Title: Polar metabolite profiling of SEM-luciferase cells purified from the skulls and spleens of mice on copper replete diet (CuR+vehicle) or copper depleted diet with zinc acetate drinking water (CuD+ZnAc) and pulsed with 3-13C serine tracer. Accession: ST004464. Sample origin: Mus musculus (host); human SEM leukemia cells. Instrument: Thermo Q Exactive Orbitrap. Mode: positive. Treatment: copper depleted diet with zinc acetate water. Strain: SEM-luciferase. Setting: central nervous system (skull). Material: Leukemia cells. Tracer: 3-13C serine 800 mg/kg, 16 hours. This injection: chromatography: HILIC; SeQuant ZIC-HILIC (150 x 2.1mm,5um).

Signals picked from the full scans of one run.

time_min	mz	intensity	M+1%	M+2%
11.56	724.183	2.4e5	-	-
11.56	844.221	2.0e5	127	-
11.56	230.061	1.5e5	-	-
11.56	78.881	1.3e5	-	-
11.56	129.065	1.3e5	-	-
11.58	215.079	7.3e5	-	-
11.60	621.535	1.4e6	-	-
11.60	844.387	3.6e5	-	-
11.60	723.897	3.4e5	-	-
11.60	830.477	1.7e5	-	-
11.60	131.085	1.3e5	-	-
11.62	263.080	1.5e6	9	-
11.62	249.066	1.2e6	-	-
11.62	828.727	7.2e5	-	-
11.62	621.786	6.8e5	-	-
11.62	245.071	6.2e5	-	-
11.62	507.930	3.7e5	-	-
11.62	724.040	2.9e5	-	-
11.62	994.285	2.6e5	-	-
11.62	308.079	2.5e5	-	-
11.62	623.534	1.7e5	-	-
11.62	416.963	1.3e5	-	-
11.62	647.941	1.3e5	-	-
11.64	625.961	5.7e5	-	-
11.64	712.329	3.9e5	-	-
11.64	528.908	3.1e5	-	-
11.64	711.975	2.7e5	110	-
11.64	325.029	2.1e5	-	-
11.64	530.000	1.4e5	-	-
11.64	545.994	1.2e5	-	-
11.66	404.987	6.5e5	-	-
11.66	508.910	3.7e5	-	-
11.66	705.761	3.6e5	-	-
11.66	712.617	3.4e5	-	-
11.66	766.977	3.2e5	-	-
11.66	520.936	2.2e5	-	-
11.66	259.014	2.1e5	-	-
11.66	623.409	1.6e5	-	-
11.66	335.047	1.4e5	-	-
11.68	97.028	6.4e5	-	-
11.68	422.013	5.8e5	-	-
11.68	97.026	5.6e5	-	-
11.70	985.948	5.5e5	-	-
11.70	968.920	4.3e5	-	-
11.70	565.948	3.9e5	-	-
11.70	522.898	3.5e5	-	-
11.70	990.897	2.6e5	-	-
11.70	564.964	1.8e5	-	-
11.70	227.063	1.8e5	-	-
11.70	301.141	1.8e5	-	-
11.70	711.044	1.8e5	-	-
11.70	767.053	1.7e5	-	-
11.70	766.513	1.7e5	-	-
11.70	506.224	1.6e5	-	-
11.70	508.929	1.5e5	-	-
11.72	506.911	1.4e6	38	-
11.72	523.938	9.8e5	25	-
11.72	927.973	6.5e5	32	-
11.72	384.058	6.4e5	-	-
11.72	698.939	5.3e5	36	-
11.72	524.922	4.1e5	-	-
11.72	164.066	3.6e5	-	-
11.72	712.118	2.2e5	-	-
11.72	372.929	1.9e5	-	-
11.72	949.954	1.8e5	-	-
11.72	604.887	1.7e5	-	-
11.72	585.017	1.6e5	-	-
11.72	333.031	1.5e5	-	-
11.72	578.891	1.4e5	-	-
11.72	561.935	1.3e5	-	-
11.72	706.765	1.2e5	-	-
11.74	152.056	1.3e6	12	-
11.74	465.985	1.2e6	18	-
11.74	317.037	8.3e5	18	-
11.74	712.044	5.0e5	-	-
11.74	123.040	2.8e5	-	-
11.74	620.039	2.1e5	-	-
11.74	474.962	1.8e5	-	-
11.74	352.071	1.6e5	-	-
11.74	988.090	1.5e5	-	-
11.74	752.482	1.2e5	-	-
11.74	413.370	1.2e5	-	-
11.76	330.993	2.4e5	-	-
11.76	623.285	1.8e5	-	-
11.78	256.024	4.1e5	-	-
11.78	315.055	2.6e5	-	-
11.80	297.045	6.4e5	21	17
11.80	712.186	3.6e5	-	-
11.80	210.059	3.5e5	-	-
11.80	269.021	1.9e5	-	-
11.80	407.008	1.7e5	-	-
11.80	274.033	1.6e5	-	-
11.80	406.075	1.3e5	-	-
11.80	207.016	1.2e5	-	-
11.81	184.064	2.8e5	-	-
11.81	289.971	2.2e5	-	-
11.83	292.972	1.1e6	-	-
11.83	230.986	1.6e5	-	-
11.85	176.994	8.2e5	-	-
11.85	314.952	3.6e5	-	-
11.85	236.994	3.4e5	-	-
11.85	830.476	2.2e5	-	-
11.87	205.153	3.7e5	-	-
11.87	766.900	2.1e5	-	-
11.87	216.193	1.2e5	-	-
11.89	153.040	4.3e5	-	-
11.89	823.565	4.2e5	65	-
11.89	357.026	2.8e5	-	-
11.89	309.154	2.3e5	-	-
11.89	98.984	1.5e5	-	-
11.91	243.020	1.6e6	9	-
11.91	387.012	5.2e5	-	-
11.91	152.091	3.9e5	-	-
11.91	213.014	2.4e5	-	-
11.91	264.064	2.4e5	-	-
11.91	831.390	1.8e5	88	-
11.91	481.993	1.4e5	-	-
11.93	828.560	1.1e6	-	-
11.93	378.047	1.1e6	13	-
11.93	225.013	9.1e5	-	-
11.93	383.003	8.3e5	15	-
11.93	127.038	4.5e5	-	-
11.93	396.373	2.7e5	-	-
11.93	358.013	2.0e5	-	-
11.93	454.998	1.9e5	-	-
11.93	398.974	1.9e5	-	-
11.93	207.003	1.6e5	-	-
11.93	844.555	1.4e5	-	-
11.93	269.203	1.3e5	-	-
11.93	831.556	1.3e5	124	-
11.93	242.170	1.3e5	-	-
11.93	247.160	1.2e5	-	-
11.95	362.969	6.2e5	-	-
11.95	322.979	4.9e5	-	-
11.95	680.447	3.9e5	-	-
11.95	831.059	2.9e5	-	-
11.95	706.622	2.7e5	-	-
11.95	628.032	2.6e5	-	-
11.95	181.990	1.6e5	-	-
11.97	823.899	3.8e5	-	-
11.97	828.894	3.6e5	-	-
11.97	823.397	3.3e5	132	-
11.97	429.264	2.8e5	-	-
11.97	437.067	2.5e5	-	-
11.97	823.229	1.6e5	-	-
11.97	284.982	1.5e5	-	-
11.97	823.957	1.3e5	-	-
11.99	206.053	6.3e5	-	-
11.99	905.890	2.3e5	-	-
11.99	830.643	1.6e5	-	-
11.99	824.233	1.5e5	-	-
11.99	413.371	1.2e5	-	-
12.01	546.953	3.9e5	-	-
12.03	564.965	1.8e5	-	-
12.05	266.959	3.3e5	-	-
12.05	285.085	2.6e5	-	-
12.05	624.977	2.3e5	-	-
12.05	266.043	1.7e5	-	-
12.05	298.176	1.6e5	-	-
12.05	521.914	1.3e5	-	-
12.07	505.927	1.0e6	-	-
12.07	176.139	7.9e5	-	-
12.07	404.003	6.0e5	-	-
12.07	243.959	5.1e5	-	-
12.07	706.480	3.4e5	-	-
12.07	830.891	3.0e5	-	-
12.07	966.952	2.2e5	-	-
12.07	147.112	2.2e5	-	-
12.07	324.045	2.1e5	-	-
12.07	527.924	2.1e5	-	-
12.07	522.954	1.7e5	-	-
12.07	543.924	1.6e5	-	-
12.08	112.050	7.6e5	-	-
12.08	364.186	1.7e5	-	-
12.08	370.995	1.6e5	-	-
12.10	830.391	2.7e5	127	-
12.12	234.072	1.7e5	-	-
12.14	766.589	1.8e5	-	-
12.14	766.976	1.5e5	-	-
12.16	352.987	1.4e5	-	-
12.20	180.086	2.8e5	-	-
12.20	340.012	1.4e5	-	-
12.22	623.410	1.5e5	-	-
12.22	542.025	1.2e5	-	-
12.24	252.066	2.0e5	-	-
12.26	328.061	8.5e5	11	-
12.26	486.034	7.1e5	21	-
12.26	263.080	4.9e5	-	-
12.26	315.068	1.4e5	-	-
12.26	708.481	1.3e5	-	-
12.28	402.066	9.8e5	14	-
12.28	443.279	2.7e5	-	-
12.28	344.033	2.1e5	-	-
12.28	480.069	1.4e5	-	-
12.28	351.134	1.3e5	-	-
12.28	214.645	1.3e5	-	-
12.30	407.021	4.7e5	-	-
12.30	185.128	4.0e5	25	-
12.30	617.664	1.2e5	-	-
12.34	370.234	4.2e5	-	-
